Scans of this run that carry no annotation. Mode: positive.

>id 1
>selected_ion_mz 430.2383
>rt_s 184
mass	relative abundance [%]
81.0393	4
84.0493	2
99.0159	4
102.0640	6
115.0126	10
123.0911	9
159.0432	32
160.0475	3
176.0719	2
216.1062	100
217.1098	12
242.1237	6
298.1925	2
430.2396	7
//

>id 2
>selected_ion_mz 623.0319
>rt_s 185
mass	relative abundance [%]
289.9326	6
331.9447	11
351.9512	9
393.9646	21
413.9710	16
415.9651	12
455.9841	20
457.9778	7
475.9912	22
477.9848	35
540.0042	90
541.0065	10
558.0148	33
623.0320	100
//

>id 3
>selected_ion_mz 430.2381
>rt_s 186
mass	relative abundance [%]
102.0628	15
115.0106	15
120.0549	6
123.0920	18
159.0432	47
176.0747	6
216.1058	100
217.1100	16
220.0464	6
238.0576	7
242.1188	6
243.0731	5
427.2278	8
430.2393	11
//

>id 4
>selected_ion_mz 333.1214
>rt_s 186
mass	relative abundance [%]
97.0717	7
106.0363	6
109.0722	6
121.0744	6
133.0769	7
147.0972	7
149.0764	5
156.0570	5
157.0761	5
207.0814	100
208.0852	17
225.0002	5
333.1221	33
//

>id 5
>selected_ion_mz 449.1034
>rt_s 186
mass	relative abundance [%]
71.0159	2
84.9983	5
129.0301	1
159.0955	1
163.0173	1
164.9983	1
247.0462	1
287.0428	61
288.0462	11
303.0389	100
304.0426	20
305.0434	2
447.2308	1
//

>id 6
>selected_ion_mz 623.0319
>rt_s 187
mass	relative abundance [%]
289.9317	5
331.9442	9
351.9514	8
353.9476	5
393.9642	19
413.9712	12
415.9666	10
455.9828	17
475.9887	19
477.9857	33
540.0042	84
541.0042	9
558.0153	27
623.0314	100
//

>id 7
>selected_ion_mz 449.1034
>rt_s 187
mass	relative abundance [%]
71.0169	3
84.9981	2
140.0212	2
147.0984	2
164.9982	1
211.0768	3
263.1073	1
287.0425	22
288.0430	3
303.0388	100
304.0441	17
345.0825	2
433.1408	2
447.2319	2
//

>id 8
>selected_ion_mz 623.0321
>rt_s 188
mass	relative abundance [%]
289.9317	6
331.9456	12
351.9510	8
393.9633	22
413.9709	13
415.9668	11
455.9820	18
457.9780	6
475.9900	18
477.9852	33
540.0038	86
541.0053	10
558.0156	27
623.0318	100
//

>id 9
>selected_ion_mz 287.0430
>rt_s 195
mass	relative abundance [%]
121.0017	8
152.9958	13
157.0424	3
161.0398	3
164.9986	4
183.0103	3
187.0096	2
213.0376	4
231.0502	3
241.0327	3
258.0359	2
259.0450	4
269.0343	2
287.0427	100
//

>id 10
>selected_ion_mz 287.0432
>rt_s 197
mass	relative abundance [%]
95.0537	4
119.0597	6
121.0389	5
123.0520	5
152.9975	25
187.0865	5
201.0765	5
258.0338	7
287.0429	100
//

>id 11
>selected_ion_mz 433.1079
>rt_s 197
mass	relative abundance [%]
111.0538	5
133.0777	8
157.0814	7
159.0985	4
205.1059	5
243.1214	4
285.0753	5
287.0429	100
288.0453	15
289.0561	6
307.0538	4
417.2161	5
431.1896	5
431.2354	5
//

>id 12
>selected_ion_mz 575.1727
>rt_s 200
mass	relative abundance [%]
173.0027	5
281.0679	9
282.0694	2
295.1746	3
317.0727	21
318.0796	5
365.1078	2
443.1323	3
467.1084	3
531.1841	3
572.0266	3
573.1917	3
573.2948	4
575.1727	100
//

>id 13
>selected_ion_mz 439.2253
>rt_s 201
mass	relative abundance [%]
107.0600	1
157.0264	1
169.0269	1
201.0194	1
203.0356	6
259.1519	3
260.1586	1
277.1645	4
369.1795	14
370.1872	2
436.2309	1
437.2073	3
437.2494	1
439.2249	100
//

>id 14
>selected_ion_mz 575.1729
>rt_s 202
mass	relative abundance [%]
157.0876	6
173.0042	10
184.0534	9
234.0586	6
281.0676	10
283.0677	7
317.0748	28
365.1089	9
366.1167	6
467.1154	11
557.2332	6
572.2390	9
573.2923	16
575.1713	100
//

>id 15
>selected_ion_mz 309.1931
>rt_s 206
mass	relative abundance [%]
91.0243	10
121.0368	5
131.0614	5
133.0762	7
137.0742	6
157.0768	5
163.0508	5
177.0742	6
197.0305	6
219.0860	5
291.1781	7
293.1527	10
307.1375	5
309.1919	100
//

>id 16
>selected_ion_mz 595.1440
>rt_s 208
mass	relative abundance [%]
91.0240	1
109.0009	1
119.0228	5
147.0211	100
148.0250	11
165.0342	4
184.0535	2
287.0433	33
288.0455	5
289.0490	1
291.0745	8
292.0782	2
309.0848	2
593.3256	1
//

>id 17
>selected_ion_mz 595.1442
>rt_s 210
mass	relative abundance [%]
81.0017	1
91.0246	1
109.0018	1
119.0230	6
127.0147	1
147.0211	100
148.0246	12
149.0261	1
165.0340	4
287.0435	33
288.0462	6
291.0737	7
292.0780	1
309.0864	2
//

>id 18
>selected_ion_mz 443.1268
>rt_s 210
mass	relative abundance [%]
81.0393	6
140.0476	7
173.0007	61
174.0044	7
185.0229	8
191.0136	6
205.1023	7
211.0937	6
281.0657	52
282.0680	15
335.0654	8
427.2424	7
441.2401	17
443.1270	100
//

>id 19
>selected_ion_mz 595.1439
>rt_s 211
mass	relative abundance [%]
91.0249	2
119.0237	9
120.0276	1
147.0210	100
148.0245	11
165.0331	1
287.0427	62
288.0470	12
289.0486	1
291.0715	2
557.3016	1
593.2858	1
593.3238	2
//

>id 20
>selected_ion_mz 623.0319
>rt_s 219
mass	relative abundance [%]
289.9325	7
331.9453	11
351.9508	8
393.9636	22
413.9706	12
415.9665	11
455.9833	17
457.9795	6
475.9900	20
477.9861	36
540.0041	95
541.0072	11
558.0151	29
623.0311	100
//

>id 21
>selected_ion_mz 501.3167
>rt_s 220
mass	relative abundance [%]
107.0582	72
119.0585	80
121.0752	63
133.0777	78
135.0555	51
145.0788	69
159.0956	90
161.1114	83
175.1277	65
185.1127	100
203.1255	56
233.1365	60
499.2915	99
501.3211	65
//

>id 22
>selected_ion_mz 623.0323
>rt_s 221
mass	relative abundance [%]
289.9318	8
331.9451	13
351.9524	10
393.9637	23
413.9697	15
415.9672	14
455.9825	18
457.9789	6
475.9901	20
477.9853	38
540.0041	98
541.0067	12
558.0145	34
623.0317	100
//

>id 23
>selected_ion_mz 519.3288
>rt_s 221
mass	relative abundance [%]
159.0940	26
161.0752	18
171.0968	17
173.1115	24
185.1133	19
187.1277	34
205.1403	21
215.1261	18
233.1382	22
465.2967	21
473.3189	19
483.3049	22
517.3088	33
519.3257	100
//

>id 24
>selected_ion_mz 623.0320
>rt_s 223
mass	relative abundance [%]
289.9312	6
331.9433	11
351.9523	10
393.9643	22
413.9714	15
415.9675	15
455.9836	19
457.9793	6
475.9903	19
477.9858	36
540.0048	88
541.0060	11
558.0156	30
623.0325	100
//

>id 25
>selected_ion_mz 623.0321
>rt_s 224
mass	relative abundance [%]
289.9321	7
331.9442	11
351.9509	8
393.9639	20
413.9713	13
415.9665	12
455.9825	18
457.9796	6
475.9891	21
477.9858	36
540.0046	95
541.0070	10
558.0150	32
623.0316	100
//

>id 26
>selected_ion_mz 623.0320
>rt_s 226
mass	relative abundance [%]
289.9317	6
331.9440	11
351.9513	8
393.9647	21
413.9716	12
415.9666	12
455.9831	20
457.9786	6
475.9895	20
477.9858	35
540.0040	92
541.0066	11
558.0150	28
623.0319	100
//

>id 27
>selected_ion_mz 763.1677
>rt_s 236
mass	relative abundance [%]
119.0214	2
147.0210	52
148.0259	3
169.0050	4
184.0556	2
313.0603	5
331.0713	3
437.1191	2
455.1266	2
459.0954	2
477.1124	100
478.1153	29
479.1178	5
763.1674	11
//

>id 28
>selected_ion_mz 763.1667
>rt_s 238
mass	relative abundance [%]
147.0215	34
148.0236	5
169.0069	5
184.0508	3
308.0233	3
309.0182	3
313.0573	4
331.0668	2
455.2268	2
477.1122	100
478.1174	29
479.1173	5
527.3359	3
763.1685	12
//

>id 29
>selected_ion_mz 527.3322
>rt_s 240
mass	relative abundance [%]
105.0408	2
121.0402	2
121.0764	2
135.0577	2
147.0952	2
155.0863	2
161.1118	1
173.1093	2
184.0535	2
325.1119	2
359.1765	2
429.2944	2
525.3160	31
527.3307	100
//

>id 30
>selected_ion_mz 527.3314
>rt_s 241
mass	relative abundance [%]
161.0743	6
222.0950	5
231.0801	5
318.1186	6
469.2770	5
481.3279	6
485.2739	5
509.3117	6
511.2620	7
524.2973	17
525.2058	5
525.2855	20
525.3206	43
527.3278	100
//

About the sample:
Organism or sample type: Trachymyrmex septentrionalis and its fungal garden
Instrument: impact HD
Sample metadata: extract: dichloromethane:methanol 2:1; latitude and longitude as deposited: 35.86 N, 78.76 W; material: fungus garden
Study: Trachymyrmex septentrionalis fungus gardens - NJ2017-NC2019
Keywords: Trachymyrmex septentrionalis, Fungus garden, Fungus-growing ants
